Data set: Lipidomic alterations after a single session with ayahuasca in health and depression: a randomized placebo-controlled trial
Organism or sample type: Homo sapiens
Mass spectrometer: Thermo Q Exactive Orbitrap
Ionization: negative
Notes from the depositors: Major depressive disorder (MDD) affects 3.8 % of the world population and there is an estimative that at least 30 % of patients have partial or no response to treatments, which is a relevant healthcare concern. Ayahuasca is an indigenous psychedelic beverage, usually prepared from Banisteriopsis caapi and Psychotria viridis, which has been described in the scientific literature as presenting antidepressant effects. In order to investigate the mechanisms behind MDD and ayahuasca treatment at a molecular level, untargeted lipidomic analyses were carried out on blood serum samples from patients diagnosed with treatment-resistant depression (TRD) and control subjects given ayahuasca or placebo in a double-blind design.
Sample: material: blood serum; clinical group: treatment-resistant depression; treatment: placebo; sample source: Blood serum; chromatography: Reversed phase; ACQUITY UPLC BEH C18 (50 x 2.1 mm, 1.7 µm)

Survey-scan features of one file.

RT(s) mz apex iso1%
4 108.9965 1.2e5 -
4 357.8338 1.2e5 -
4 357.0071 1.1e5 -
5 286.9284 1.6e5 -
5 227.0926 1.1e5 -
5 255.1237 8.6e4 -
5 377.0035 1.0e5 -
6 317.8302 3.6e5 -
6 442.2653 1.3e5 -
6 449.0975 1.0e5 -
6 399.8343 8.8e4 -
6 253.1444 8.1e4 -
7 208.0154 8.9e4 -
7 401.2180 7.6e4 -
8 297.2797 1.4e5 -
8 591.1416 8.6e4 -
8 223.0287 8.3e4 -
8 330.8418 1.2e5 -
8 451.2917 1.0e5 -
9 499.1492 4.2e5 32
9 174.9374 3.6e5 -
9 330.8921 3.5e5 -
9 418.9076 2.7e5 -
9 176.8949 2.5e5 -
9 300.9528 1.4e5 -
9 163.0400 7.6e4 -
10 340.9304 4.0e5 -
10 125.9000 3.8e5 -
10 191.0198 3.3e5 -
10 217.8537 2.9e5 -
10 163.0247 2.4e5 -
10 504.8568 1.7e5 -
10 262.9532 1.6e5 -
10 486.1356 1.3e5 -
10 214.8592 1.2e5 -
10 205.8670 1.1e5 -
10 303.1085 9.8e4 -
10 357.0075 9.6e4 -
10 216.9092 2.4e5 -
10 252.9243 1.8e5 -
